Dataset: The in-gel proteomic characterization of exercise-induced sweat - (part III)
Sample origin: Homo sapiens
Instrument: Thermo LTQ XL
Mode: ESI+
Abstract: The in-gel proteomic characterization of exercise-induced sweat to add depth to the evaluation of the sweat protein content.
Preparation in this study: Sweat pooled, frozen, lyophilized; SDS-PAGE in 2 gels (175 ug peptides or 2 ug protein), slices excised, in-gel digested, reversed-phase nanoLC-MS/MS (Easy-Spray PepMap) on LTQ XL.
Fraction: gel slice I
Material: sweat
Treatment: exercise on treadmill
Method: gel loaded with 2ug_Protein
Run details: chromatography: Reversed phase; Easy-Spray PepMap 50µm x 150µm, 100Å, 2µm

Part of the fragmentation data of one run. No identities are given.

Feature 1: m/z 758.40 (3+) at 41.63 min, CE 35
```
740.89 ... 999
1050.28 ... 735
746.60 ... 614
1000.76 ... 585
1041.29 ... 507
775.59 ... 490
474.42 ... 363
965.31 ... 346
688.45 ... 274
741.58 ... 235
891.43 ... 227
900.45 ... 222
693.56 ... 199
587.41 ... 186
```

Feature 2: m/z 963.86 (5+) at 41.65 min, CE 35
```
1204.26 ... 999
903.46 ... 254
1152.18 ... 192
1147.62 ... 85
1203.59 ... 83
746.72 ... 68
1309.07 ... 64
1148.28 ... 54
938.20 ... 49
911.22 ... 47
1172.08 ... 46
1076.58 ... 44
653.63 ... 42
1154.71 ... 38
```

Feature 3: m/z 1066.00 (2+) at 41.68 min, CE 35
```
1121.49 ... 999
1010.50 ... 930
1234.73 ... 706
1686.85 ... 692
1050.64 ... 653
897.49 ... 520
1209.64 ... 498
1476.72 ... 436
1363.63 ... 360
922.41 ... 351
1048.01 ... 301
1773.76 ... 289
993.46 ... 257
445.30 ... 244
```

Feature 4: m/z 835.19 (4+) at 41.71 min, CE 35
```
822.27 ... 999
765.42 ... 857
758.61 ... 643
1008.78 ... 527
803.13 ... 448
759.62 ... 406
817.80 ... 325
780.04 ... 261
1009.55 ... 260
1291.57 ... 257
1065.34 ... 249
951.36 ... 242
932.72 ... 206
816.86 ... 200
```

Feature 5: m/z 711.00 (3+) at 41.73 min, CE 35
```
692.55 ... 999
693.43 ... 460
358.40 ... 392
887.54 ... 367
897.56 ... 283
597.23 ... 271
699.31 ... 258
675.40 ... 248
878.72 ... 240
694.34 ... 237
688.46 ... 234
1010.54 ... 212
608.85 ... 201
637.90 ... 194
```

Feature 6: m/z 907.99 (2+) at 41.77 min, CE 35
```
1037.64 ... 999
1038.68 ... 312
760.40 ... 281
778.43 ... 126
1324.81 ... 123
742.36 ... 118
1150.76 ... 74
699.42 ... 63
1237.77 ... 63
673.28 ... 60
560.18 ... 59
647.37 ... 57
761.40 ... 52
1325.95 ... 48
```

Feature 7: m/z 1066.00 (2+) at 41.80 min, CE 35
```
1121.55 ... 999
1010.54 ... 727
1234.59 ... 701
1050.55 ... 647
1686.70 ... 522
1476.74 ... 519
1209.65 ... 480
1047.87 ... 432
951.74 ... 419
1363.71 ... 400
837.25 ... 390
897.51 ... 389
1048.51 ... 380
922.43 ... 274
```

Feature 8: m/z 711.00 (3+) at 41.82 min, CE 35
```
693.34 ... 999
692.19 ... 546
702.11 ... 352
984.23 ... 313
677.51 ... 313
589.94 ... 273
698.74 ... 243
887.31 ... 239
673.58 ... 239
688.60 ... 237
683.49 ... 235
358.22 ... 234
778.02 ... 234
695.35 ... 207
```

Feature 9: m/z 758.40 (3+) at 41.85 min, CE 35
```
740.90 ... 999
740.23 ... 543
739.51 ... 395
900.72 ... 377
1050.21 ... 367
746.36 ... 283
1000.67 ... 272
474.37 ... 267
1041.10 ... 263
693.52 ... 258
684.41 ... 255
741.81 ... 230
775.49 ... 229
714.38 ... 210
```

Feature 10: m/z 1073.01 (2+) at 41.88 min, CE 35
```
1010.68 ... 999
1055.80 ... 930
1135.56 ... 777
1054.96 ... 738
1700.89 ... 606
1248.55 ... 552
1425.84 ... 429
1490.68 ... 423
897.45 ... 406
1043.82 ... 310
1012.03 ... 287
1787.65 ... 282
1377.57 ... 270
1041.22 ... 252
```

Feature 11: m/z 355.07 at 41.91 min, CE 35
```
267.02 ... 999
285.00 ... 186
339.01 ... 42
337.16 ... 34
```

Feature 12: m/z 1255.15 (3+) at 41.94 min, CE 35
```
1107.81 ... 999
1554.28 ... 747
1108.72 ... 593
1090.85 ... 286
1237.89 ... 234
1236.78 ... 226
1089.73 ... 205
1480.91 ... 201
1736.38 ... 186
1408.55 ... 168
1008.58 ... 163
880.42 ... 153
862.08 ... 150
1109.81 ... 130
```

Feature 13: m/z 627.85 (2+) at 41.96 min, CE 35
```
1107.77 ... 999
880.48 ... 835
1008.60 ... 794
618.93 ... 711
862.45 ... 570
609.28 ... 517
375.32 ... 494
610.29 ... 481
730.57 ... 471
247.21 ... 350
731.43 ... 319
944.70 ... 315
488.37 ... 312
767.45 ... 288
```

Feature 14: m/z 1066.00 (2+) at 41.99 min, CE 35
```
1121.67 ... 999
1234.64 ... 983
1010.65 ... 797
951.62 ... 649
837.20 ... 647
1476.76 ... 639
1687.03 ... 628
897.62 ... 613
1047.84 ... 554
1048.77 ... 516
1050.44 ... 490
952.26 ... 417
1052.89 ... 393
1081.67 ... 386
```

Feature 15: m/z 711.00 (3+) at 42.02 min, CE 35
```
693.25 ... 999
699.24 ... 634
358.31 ... 578
655.43 ... 524
897.56 ... 462
692.32 ... 458
887.38 ... 456
878.36 ... 365
768.36 ... 349
1010.62 ... 318
648.80 ... 298
835.32 ... 264
993.18 ... 253
674.56 ... 243
```

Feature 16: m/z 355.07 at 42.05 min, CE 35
```
267.00 ... 999
284.90 ... 187
339.01 ... 67
337.16 ... 36
```

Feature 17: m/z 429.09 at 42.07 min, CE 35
```
341.11 ... 999
411.15 ... 76
358.86 ... 75
318.96 ... 62
410.33 ... 52
358.22 ... 33
```

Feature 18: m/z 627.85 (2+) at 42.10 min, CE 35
```
1008.56 ... 999
1107.72 ... 734
880.47 ... 726
618.87 ... 717
609.22 ... 613
610.23 ... 583
730.52 ... 494
944.75 ... 483
375.38 ... 398
767.37 ... 368
862.39 ... 344
247.23 ... 341
731.56 ... 331
463.78 ... 287
```

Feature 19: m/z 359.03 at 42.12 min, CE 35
```
341.07 ... 999
212.11 ... 213
340.31 ... 211
270.00 ... 209
269.11 ... 178
271.09 ... 165
204.08 ... 150
155.12 ... 103
342.07 ... 102
261.11 ... 98
187.16 ... 84
327.08 ... 69
147.07 ... 63
268.02 ... 59
```

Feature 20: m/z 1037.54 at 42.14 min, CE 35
```
1020.63 ... 999
1019.60 ... 768
810.50 ... 436
891.53 ... 417
699.54 ... 390
874.46 ... 299
909.47 ... 283
711.47 ... 277
664.32 ... 240
873.65 ... 238
809.52 ... 229
571.38 ... 218
424.21 ... 170
950.63 ... 165
```

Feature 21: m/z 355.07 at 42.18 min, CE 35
```
267.04 ... 999
284.90 ... 170
337.08 ... 44
339.14 ... 38
```

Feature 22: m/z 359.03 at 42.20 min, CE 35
```
340.97 ... 999
212.11 ... 185
204.08 ... 181
271.11 ... 153
269.13 ... 146
270.04 ... 143
342.26 ... 86
327.03 ... 83
261.03 ... 79
155.09 ... 69
147.15 ... 65
187.11 ... 57
267.98 ... 55
343.15 ... 40
```

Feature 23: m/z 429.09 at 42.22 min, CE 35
```
341.06 ... 999
358.86 ... 72
411.21 ... 67
318.98 ... 59
410.45 ... 55
358.19 ... 50
```

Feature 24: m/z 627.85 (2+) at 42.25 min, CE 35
```
880.60 ... 999
1008.59 ... 948
1107.71 ... 922
610.28 ... 859
375.26 ... 826
862.45 ... 720
609.18 ... 654
944.71 ... 582
619.09 ... 528
731.53 ... 474
730.50 ... 438
463.89 ... 405
601.55 ... 393
774.46 ... 352
```

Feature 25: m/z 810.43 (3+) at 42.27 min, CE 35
```
629.04 ... 999
727.12 ... 549
1173.80 ... 488
977.60 ... 311
1012.61 ... 273
1256.77 ... 223
1174.76 ... 182
709.49 ... 107
576.47 ... 102
784.50 ... 90
792.13 ... 88
506.70 ... 83
587.47 ... 82
978.61 ... 78
```

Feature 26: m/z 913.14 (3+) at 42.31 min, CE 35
```
816.08 ... 999
845.75 ... 685
869.43 ... 600
778.36 ... 431
1232.84 ... 303
997.43 ... 276
1232.23 ... 254
863.60 ... 226
840.17 ... 195
784.49 ... 183
1061.54 ... 182
1125.49 ... 179
1268.05 ... 129
790.58 ... 127
```

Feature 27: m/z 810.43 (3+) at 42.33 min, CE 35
```
629.01 ... 999
1173.72 ... 617
727.12 ... 492
977.55 ... 343
1012.59 ... 286
1256.63 ... 239
1174.70 ... 187
576.35 ... 145
978.73 ... 122
1257.51 ... 120
506.97 ... 114
792.40 ... 86
784.47 ... 85
1417.97 ... 80
```

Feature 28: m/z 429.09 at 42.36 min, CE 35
```
341.08 ... 999
411.18 ... 80
358.84 ... 61
410.35 ... 59
358.15 ... 58
318.89 ... 47
```

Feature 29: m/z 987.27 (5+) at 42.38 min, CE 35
```
1201.17 ... 999
1242.62 ... 876
932.59 ... 584
1243.32 ... 464
1080.50 ... 455
968.01 ... 254
1207.55 ... 206
1237.09 ... 187
1198.99 ... 152
1051.14 ... 145
1113.34 ... 145
928.39 ... 145
931.94 ... 137
1181.12 ... 135
```

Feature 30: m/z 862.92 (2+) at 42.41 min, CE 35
```
715.45 ... 999
844.44 ... 996
991.65 ... 678
1106.80 ... 594
845.11 ... 521
833.81 ... 517
930.61 ... 464
810.17 ... 462
905.83 ... 410
835.74 ... 407
828.75 ... 401
843.70 ... 399
515.39 ... 395
1082.33 ... 366
```

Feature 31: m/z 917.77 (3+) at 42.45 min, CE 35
```
1174.07 ... 999
1289.37 ... 546
405.18 ... 346
1174.78 ... 305
1117.83 ... 291
889.66 ... 269
850.59 ... 210
1165.10 ... 197
1052.64 ... 185
1224.77 ... 185
1004.13 ... 141
1061.24 ... 133
906.20 ... 131
832.64 ... 119
```

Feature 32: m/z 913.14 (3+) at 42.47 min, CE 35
```
816.06 ... 999
869.49 ... 823
845.78 ... 674
1232.59 ... 457
997.41 ... 369
778.33 ... 365
839.99 ... 320
863.83 ... 290
1061.40 ... 215
784.44 ... 215
1268.33 ... 131
790.67 ... 130
1125.87 ... 114
863.22 ... 110
```

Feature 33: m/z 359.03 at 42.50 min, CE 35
```
341.01 ... 999
270.06 ... 183
269.09 ... 149
271.10 ... 136
212.15 ... 94
204.05 ... 85
342.16 ... 82
268.19 ... 72
261.12 ... 63
155.12 ... 57
358.87 ... 56
326.94 ... 54
170.07 ... 47
315.11 ... 44
```

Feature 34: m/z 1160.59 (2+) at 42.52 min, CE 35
```
1060.67 ... 999
1260.69 ... 938
1207.80 ... 828
917.55 ... 783
1403.88 ... 768
1113.52 ... 512
1614.00 ... 498
1405.08 ... 421
1123.38 ... 358
975.72 ... 340
1061.50 ... 273
1261.74 ... 271
918.64 ... 265
1615.12 ... 247
```

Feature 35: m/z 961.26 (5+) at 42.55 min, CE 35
```
1204.03 ... 999
1148.23 ... 365
903.20 ... 284
942.84 ... 205
938.84 ... 151
928.49 ... 143
929.45 ... 129
901.61 ... 107
894.39 ... 107
931.48 ... 102
1237.01 ... 99
1147.34 ... 95
1132.11 ... 93
943.80 ... 85
```

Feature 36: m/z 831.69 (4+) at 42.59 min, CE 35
```
818.66 ... 999
1002.31 ... 516
1001.61 ... 502
758.56 ... 404
772.97 ... 323
780.44 ... 260
1284.55 ... 226
1058.81 ... 219
814.55 ... 212
1045.70 ... 211
817.12 ... 199
379.99 ... 193
759.68 ... 190
605.59 ... 190
```

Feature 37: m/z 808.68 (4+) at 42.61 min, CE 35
```
940.88 ... 999
887.58 ... 607
705.92 ... 168
997.54 ... 142
934.70 ... 66
886.89 ... 62
763.17 ... 47
790.43 ... 32
```

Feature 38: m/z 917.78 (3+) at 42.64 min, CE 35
```
1174.13 ... 999
899.71 ... 501
1174.81 ... 466
1289.79 ... 453
1165.48 ... 376
405.26 ... 317
1289.15 ... 317
1117.60 ... 277
901.61 ... 257
889.64 ... 249
903.41 ... 233
850.62 ... 209
885.78 ... 203
1052.80 ... 167
```

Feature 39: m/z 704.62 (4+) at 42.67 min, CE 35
```
768.27 ... 999
824.79 ... 789
732.69 ... 685
585.16 ... 660
687.23 ... 488
641.86 ... 470
874.93 ... 391
890.87 ... 335
683.18 ... 326
874.22 ... 271
858.07 ... 271
677.76 ... 269
676.91 ... 257
733.57 ... 253
```

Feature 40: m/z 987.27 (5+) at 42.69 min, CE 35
```
1242.80 ... 999
1201.08 ... 977
932.41 ... 619
1080.19 ... 471
968.05 ... 348
968.97 ... 334
1207.47 ... 247
970.00 ... 205
1113.28 ... 197
1013.80 ... 176
1199.44 ... 141
975.05 ... 125
960.07 ... 117
1204.06 ... 114
```

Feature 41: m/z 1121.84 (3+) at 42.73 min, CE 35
```
889.64 ... 999
1052.69 ... 714
1480.55 ... 682
1238.83 ... 470
1270.90 ... 384
1424.07 ... 372
1433.87 ... 326
1596.00 ... 325
832.64 ... 318
1238.05 ... 293
890.65 ... 291
1047.65 ... 286
1053.75 ... 272
1367.54 ... 269
```

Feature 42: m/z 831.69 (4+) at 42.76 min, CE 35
```
818.66 ... 999
1001.78 ... 775
758.54 ... 609
816.62 ... 477
882.01 ... 403
780.33 ... 402
1058.06 ... 343
813.74 ... 343
773.16 ... 335
797.96 ... 310
759.62 ... 299
932.60 ... 295
817.81 ... 281
814.50 ... 270
```

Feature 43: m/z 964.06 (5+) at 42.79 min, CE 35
```
1203.90 ... 999
1204.56 ... 877
903.51 ... 426
1152.05 ... 335
1147.79 ... 231
946.25 ... 157
1155.00 ... 129
746.80 ... 97
1171.83 ... 97
937.78 ... 87
1241.78 ... 87
942.00 ... 86
1172.63 ... 81
1076.50 ... 79
```

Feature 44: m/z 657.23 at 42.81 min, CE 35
```
366.12 ... 999
638.65 ... 599
639.44 ... 421
204.00 ... 367
274.13 ... 229
292.11 ... 156
640.37 ... 152
622.38 ... 139
621.26 ... 137
648.06 ... 132
495.22 ... 127
597.43 ... 109
656.90 ... 104
563.06 ... 89
```

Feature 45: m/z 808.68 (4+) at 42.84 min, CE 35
```
940.71 ... 999
887.77 ... 431
887.12 ... 347
790.36 ... 206
997.40 ... 198
705.90 ... 165
941.50 ... 119
791.33 ... 81
750.99 ... 59
776.66 ... 57
934.93 ... 47
781.61 ... 41
998.27 ... 40
395.18 ... 35
```

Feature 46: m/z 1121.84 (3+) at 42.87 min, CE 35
```
889.69 ... 999
1480.59 ... 846
1052.71 ... 762
1270.76 ... 623
1048.06 ... 485
1238.11 ... 434
1596.01 ... 414
1433.86 ... 405
1238.86 ... 403
1423.99 ... 398
1266.93 ... 281
1053.75 ... 273
1038.83 ... 270
890.71 ... 268
```

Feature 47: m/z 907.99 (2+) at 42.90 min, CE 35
```
1037.65 ... 999
1038.62 ... 352
760.41 ... 267
778.44 ... 126
1324.80 ... 124
742.43 ... 111
699.50 ... 65
1150.71 ... 65
673.39 ... 59
761.48 ... 56
1237.72 ... 53
647.42 ... 47
1325.89 ... 46
560.26 ... 44
```

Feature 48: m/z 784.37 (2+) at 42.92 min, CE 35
```
1121.67 ... 999
717.59 ... 621
554.45 ... 523
765.66 ... 498
766.56 ... 471
1064.69 ... 445
1014.61 ... 373
830.55 ... 372
1234.85 ... 363
691.32 ... 272
1306.77 ... 264
425.31 ... 241
977.48 ... 224
833.58 ... 213
```

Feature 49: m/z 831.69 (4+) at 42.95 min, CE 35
```
818.75 ... 999
773.15 ... 740
1002.24 ... 678
758.57 ... 657
1001.59 ... 534
814.05 ... 527
780.39 ... 465
1058.24 ... 438
816.81 ... 349
1284.37 ... 346
1009.33 ... 321
596.78 ... 304
605.64 ... 285
814.83 ... 278
```

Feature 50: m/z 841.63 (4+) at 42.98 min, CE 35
```
987.44 ... 999
823.94 ... 781
949.68 ... 601
810.35 ... 520
771.57 ... 462
1047.67 ... 366
966.06 ... 358
550.40 ... 317
950.36 ... 303
1156.43 ... 294
1121.39 ... 281
405.43 ... 270
949.05 ... 265
1424.17 ... 262
```

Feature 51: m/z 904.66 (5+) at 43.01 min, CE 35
```
1094.35 ... 999
1066.02 ... 241
1037.67 ... 117
1144.31 ... 110
1033.37 ... 106
882.18 ... 102
1138.38 ... 92
858.19 ... 90
1110.48 ... 80
977.78 ... 76
1061.70 ... 72
1334.29 ... 66
1181.97 ... 65
858.84 ... 59
```

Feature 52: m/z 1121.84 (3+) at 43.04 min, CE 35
```
889.61 ... 999
1480.50 ... 899
1052.64 ... 892
1595.59 ... 692
1238.28 ... 663
1270.77 ... 635
1047.80 ... 475
1423.88 ... 422
1433.89 ... 421
1103.42 ... 304
832.68 ... 289
1367.53 ... 287
1229.34 ... 283
1613.54 ... 241
```

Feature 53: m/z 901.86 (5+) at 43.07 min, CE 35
```
1090.82 ... 999
1062.64 ... 193
878.49 ... 149
1034.29 ... 135
883.92 ... 108
855.02 ... 103
977.56 ... 97
871.74 ... 95
1133.39 ... 91
883.04 ... 86
850.44 ... 77
1090.04 ... 73
1139.58 ... 70
1177.63 ... 69
```

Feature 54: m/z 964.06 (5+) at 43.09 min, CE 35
```
1203.93 ... 999
903.25 ... 297
1151.87 ... 270
945.53 ... 156
1078.70 ... 115
946.55 ... 108
1147.44 ... 107
936.82 ... 93
1148.46 ... 80
653.44 ... 71
1172.36 ... 69
917.61 ... 68
941.16 ... 65
931.27 ... 63
```

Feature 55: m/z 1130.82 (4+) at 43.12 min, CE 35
```
1115.13 ... 999
1115.88 ... 784
1343.89 ... 670
1286.52 ... 625
1110.84 ... 554
1113.54 ... 523
1084.87 ... 497
1217.84 ... 403
1112.86 ... 365
1111.49 ... 356
1100.15 ... 339
1452.99 ... 308
1109.84 ... 285
918.42 ... 283
```

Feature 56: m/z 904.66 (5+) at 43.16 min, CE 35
```
1094.43 ... 999
1066.18 ... 153
875.32 ... 119
1138.29 ... 108
1110.72 ... 106
882.24 ... 104
1037.82 ... 101
1144.64 ... 101
977.63 ... 99
858.51 ... 95
854.00 ... 87
1033.56 ... 69
1334.55 ... 65
1090.16 ... 65
```

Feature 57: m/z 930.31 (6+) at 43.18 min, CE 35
```
866.64 ... 999
865.99 ... 808
908.25 ... 715
1205.47 ... 668
912.60 ... 598
911.29 ... 526
882.19 ... 476
960.88 ... 411
1110.46 ... 390
914.42 ... 389
844.59 ... 382
968.73 ... 369
911.93 ... 366
902.62 ... 364
```

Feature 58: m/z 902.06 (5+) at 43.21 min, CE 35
```
1090.98 ... 999
1090.22 ... 423
1034.28 ... 255
1062.71 ... 232
884.17 ... 212
1139.62 ... 176
1062.07 ... 169
977.58 ... 157
878.64 ... 150
1133.91 ... 145
883.11 ... 145
882.23 ... 141
850.20 ... 128
1030.08 ... 122
```

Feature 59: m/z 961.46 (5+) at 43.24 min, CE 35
```
1203.97 ... 999
1148.56 ... 417
903.24 ... 371
942.98 ... 205
1204.62 ... 185
1144.61 ... 120
746.67 ... 113
1168.57 ... 101
915.55 ... 100
921.62 ... 100
940.77 ... 100
1167.18 ... 99
934.99 ... 98
1143.58 ... 87
```

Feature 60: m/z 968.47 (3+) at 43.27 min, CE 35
```
1277.62 ... 999
950.38 ... 629
1287.69 ... 574
1236.52 ... 537
1271.82 ... 532
1358.86 ... 493
1269.18 ... 440
949.66 ... 428
1285.92 ... 387
636.37 ... 380
1227.14 ... 354
755.64 ... 321
799.74 ... 320
763.68 ... 315
```

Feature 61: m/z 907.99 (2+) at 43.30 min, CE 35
```
1037.75 ... 999
760.42 ... 254
1324.77 ... 172
778.34 ... 125
742.34 ... 85
1150.81 ... 82
1237.81 ... 71
699.51 ... 67
1037.03 ... 65
647.38 ... 53
1098.17 ... 44
673.24 ... 43
759.77 ... 43
889.12 ... 41
```

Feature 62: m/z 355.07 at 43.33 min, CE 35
```
267.01 ... 999
284.96 ... 176
339.09 ... 47
337.13 ... 37
```

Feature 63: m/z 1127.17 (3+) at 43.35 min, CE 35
```
1075.52 ... 999
1621.61 ... 821
1081.38 ... 346
1612.79 ... 286
1353.82 ... 284
1069.55 ... 275
1107.14 ... 260
1596.38 ... 227
1110.17 ... 216
1052.72 ... 210
1410.23 ... 194
1086.87 ... 182
1080.56 ... 161
1416.50 ... 122
```

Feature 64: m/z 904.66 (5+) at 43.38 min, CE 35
```
1094.46 ... 999
886.69 ... 286
882.33 ... 279
1038.10 ... 159
853.96 ... 140
1090.82 ... 139
1033.54 ... 111
977.56 ... 111
1138.21 ... 110
858.45 ... 102
1066.03 ... 99
1144.32 ... 98
854.89 ... 92
884.66 ... 77
```

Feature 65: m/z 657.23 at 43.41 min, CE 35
```
366.17 ... 999
639.40 ... 468
204.07 ... 361
638.50 ... 285
274.08 ... 259
543.23 ... 152
292.07 ... 142
597.61 ... 103
640.56 ... 100
621.32 ... 83
595.36 ... 75
612.31 ... 69
647.30 ... 62
562.92 ... 55
```

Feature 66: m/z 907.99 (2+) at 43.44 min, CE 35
```
1037.65 ... 999
1038.78 ... 383
760.35 ... 277
778.36 ... 144
1324.89 ... 124
742.29 ... 119
1325.91 ... 68
761.43 ... 68
699.53 ... 62
1237.78 ... 62
560.20 ... 61
647.29 ... 51
673.26 ... 51
1150.61 ... 48
```

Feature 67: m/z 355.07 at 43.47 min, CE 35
```
267.00 ... 999
285.08 ... 131
337.07 ... 50
339.05 ... 39
284.44 ... 30
```

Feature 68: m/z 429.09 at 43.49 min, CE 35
```
341.05 ... 999
358.78 ... 97
411.13 ... 81
319.00 ... 63
410.25 ... 31
```

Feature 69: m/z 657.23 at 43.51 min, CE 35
```
366.17 ... 999
639.22 ... 730
204.01 ... 386
638.43 ... 296
274.27 ... 283
542.86 ... 160
621.07 ... 137
612.84 ... 114
620.03 ... 107
597.40 ... 104
593.93 ... 101
648.38 ... 85
292.05 ... 79
637.15 ... 76
```

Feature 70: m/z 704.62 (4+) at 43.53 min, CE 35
```
732.59 ... 999
768.16 ... 833
687.18 ... 643
824.61 ... 643
874.05 ... 618
686.20 ... 518
677.30 ... 501
641.41 ... 433
584.91 ... 317
960.24 ... 317
825.23 ... 297
535.51 ... 285
874.83 ... 267
645.05 ... 262
```

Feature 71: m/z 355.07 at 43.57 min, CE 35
```
267.03 ... 999
284.95 ... 169
339.00 ... 47
337.10 ... 38
```

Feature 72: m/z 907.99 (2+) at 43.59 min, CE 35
```
1037.67 ... 999
760.58 ... 180
1324.78 ... 115
742.57 ... 98
778.33 ... 97
1237.94 ... 71
699.48 ... 60
1150.73 ... 56
889.76 ... 45
647.48 ... 44
759.84 ... 40
673.36 ... 36
1098.38 ... 36
571.41 ... 35
```

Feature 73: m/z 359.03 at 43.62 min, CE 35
```
341.14 ... 999
270.05 ... 260
340.40 ... 213
271.04 ... 136
342.32 ... 115
212.11 ... 99
327.02 ... 98
269.02 ... 93
204.08 ... 73
267.98 ... 60
261.24 ... 57
359.07 ... 48
288.00 ... 47
323.18 ... 46
```

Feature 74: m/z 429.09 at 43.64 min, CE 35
```
341.08 ... 999
358.66 ... 137
411.10 ... 93
318.89 ... 63
410.31 ... 36
```

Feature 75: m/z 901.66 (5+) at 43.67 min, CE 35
```
1090.36 ... 999
1062.04 ... 353
858.56 ... 323
1110.69 ... 263
882.12 ... 257
961.57 ... 221
1033.84 ... 205
1144.33 ... 187
854.08 ... 131
875.53 ... 126
1138.28 ... 119
1001.07 ... 114
889.36 ... 111
1086.05 ... 111
```

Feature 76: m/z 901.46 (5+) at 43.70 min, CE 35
```
1090.25 ... 999
1061.90 ... 387
882.21 ... 353
858.41 ... 330
1110.49 ... 226
961.69 ... 220
1144.29 ... 211
1138.39 ... 199
1000.95 ... 181
875.40 ... 153
1033.81 ... 150
854.13 ... 142
972.80 ... 104
1086.01 ... 88
```

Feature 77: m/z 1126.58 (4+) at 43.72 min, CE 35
```
1281.36 ... 999
1052.31 ... 592
1296.70 ... 584
1334.71 ... 558
1209.98 ... 555
1343.59 ... 545
1220.49 ... 456
1357.34 ... 439
910.30 ... 388
1297.36 ... 360
1275.18 ... 338
1378.09 ... 333
1319.31 ... 320
1242.63 ... 302
```

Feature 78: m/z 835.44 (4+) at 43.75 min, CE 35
```
822.23 ... 999
1008.75 ... 902
817.77 ... 896
765.40 ... 735
759.63 ... 669
758.43 ... 600
802.97 ... 582
1009.49 ... 529
780.33 ... 514
816.82 ... 419
1291.61 ... 377
797.36 ... 308
1045.65 ... 290
855.23 ... 289
```

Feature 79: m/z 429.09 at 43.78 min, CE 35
```
341.06 ... 999
358.90 ... 98
411.08 ... 77
318.99 ... 72
410.26 ... 40
358.16 ... 33
```

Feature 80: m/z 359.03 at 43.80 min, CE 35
```
341.03 ... 999
270.07 ... 227
340.32 ... 209
269.05 ... 176
327.13 ... 119
271.14 ... 100
342.08 ... 84
204.14 ... 63
287.84 ... 49
313.19 ... 47
267.94 ... 46
212.06 ... 43
244.98 ... 39
261.30 ... 37
```

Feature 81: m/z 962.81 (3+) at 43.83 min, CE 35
```
1271.72 ... 999
1228.42 ... 945
1278.00 ... 513
1358.72 ... 491
1219.49 ... 416
808.53 ... 370
636.47 ... 325
799.46 ... 264
1272.87 ... 262
1253.80 ... 252
680.07 ... 241
1057.31 ... 229
1370.99 ... 211
1268.94 ... 208
```

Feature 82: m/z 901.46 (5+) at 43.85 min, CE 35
```
1090.29 ... 999
882.15 ... 430
1061.88 ... 311
1138.33 ... 239
961.57 ... 215
1110.57 ... 203
1144.24 ... 198
858.60 ... 180
883.00 ... 155
875.21 ... 127
1000.98 ... 123
870.88 ... 120
878.71 ... 117
883.76 ... 98
```

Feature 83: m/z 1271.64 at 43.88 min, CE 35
```
840.50 ... 999
939.68 ... 982
1253.70 ... 610
1125.75 ... 518
1002.70 ... 469
822.60 ... 393
812.56 ... 387
1252.83 ... 379
774.63 ... 325
588.38 ... 277
1081.74 ... 263
741.46 ... 249
939.04 ... 245
921.72 ... 224
```

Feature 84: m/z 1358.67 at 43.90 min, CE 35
```
1174.64 ... 999
1340.72 ... 577
1212.66 ... 215
1008.63 ... 146
909.54 ... 117
1194.60 ... 116
1026.65 ... 107
588.43 ... 104
927.53 ... 96
774.53 ... 88
1168.95 ... 81
1002.64 ... 72
684.19 ... 53
1328.59 ... 52
```

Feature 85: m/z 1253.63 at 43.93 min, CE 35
```
1235.72 ... 999
1217.96 ... 225
1225.82 ... 220
1234.99 ... 197
1209.76 ... 144
1217.21 ... 100
1191.69 ... 86
1140.70 ... 75
1189.78 ... 69
1218.86 ... 61
1207.42 ... 48
1208.84 ... 45
1107.61 ... 45
1194.95 ... 45
```

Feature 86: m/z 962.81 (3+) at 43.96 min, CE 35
```
1228.39 ... 999
1271.80 ... 882
1277.91 ... 563
1219.42 ... 443
808.66 ... 433
1358.70 ... 418
799.63 ... 391
790.70 ... 333
636.44 ... 317
1150.36 ... 232
1272.84 ... 221
774.50 ... 218
1253.86 ... 207
680.17 ... 199
```

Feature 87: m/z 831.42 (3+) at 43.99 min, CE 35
```
999.31 ... 999
963.81 ... 802
1055.92 ... 727
1112.40 ... 405
890.06 ... 187
644.54 ... 174
890.69 ... 143
516.55 ... 134
567.36 ... 123
714.40 ... 103
774.83 ... 101
635.68 ... 96
990.35 ... 84
1205.66 ... 82
```

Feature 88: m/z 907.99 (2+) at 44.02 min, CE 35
```
1037.69 ... 999
760.50 ... 206
1324.85 ... 135
889.72 ... 132
742.40 ... 128
1097.81 ... 87
1237.86 ... 78
1150.64 ... 77
778.47 ... 75
699.49 ... 72
1094.26 ... 64
890.47 ... 57
888.82 ... 55
647.31 ... 51
```

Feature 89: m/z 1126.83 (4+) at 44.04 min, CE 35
```
1296.72 ... 999
1343.58 ... 991
1319.13 ... 720
1243.18 ... 639
1210.02 ... 587
1110.64 ... 474
1048.14 ... 444
1220.94 ... 433
1220.18 ... 413
1281.89 ... 407
1416.03 ... 405
1357.39 ... 404
1052.49 ... 390
1104.03 ... 382
```

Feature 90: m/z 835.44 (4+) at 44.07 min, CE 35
```
816.88 ... 999
765.41 ... 606
802.97 ... 532
817.69 ... 507
759.66 ... 409
822.09 ... 368
758.57 ... 312
1008.74 ... 291
780.08 ... 269
809.23 ... 233
823.51 ... 204
797.09 ... 190
798.85 ... 177
605.73 ... 176
```

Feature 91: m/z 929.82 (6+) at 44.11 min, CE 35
```
907.07 ... 999
960.68 ... 835
1205.29 ... 800
758.56 ... 768
858.55 ... 761
903.50 ... 728
1144.19 ... 622
1138.39 ... 599
1200.96 ... 593
854.09 ... 522
998.91 ... 517
1182.05 ... 460
1161.83 ... 369
1133.43 ... 364
```
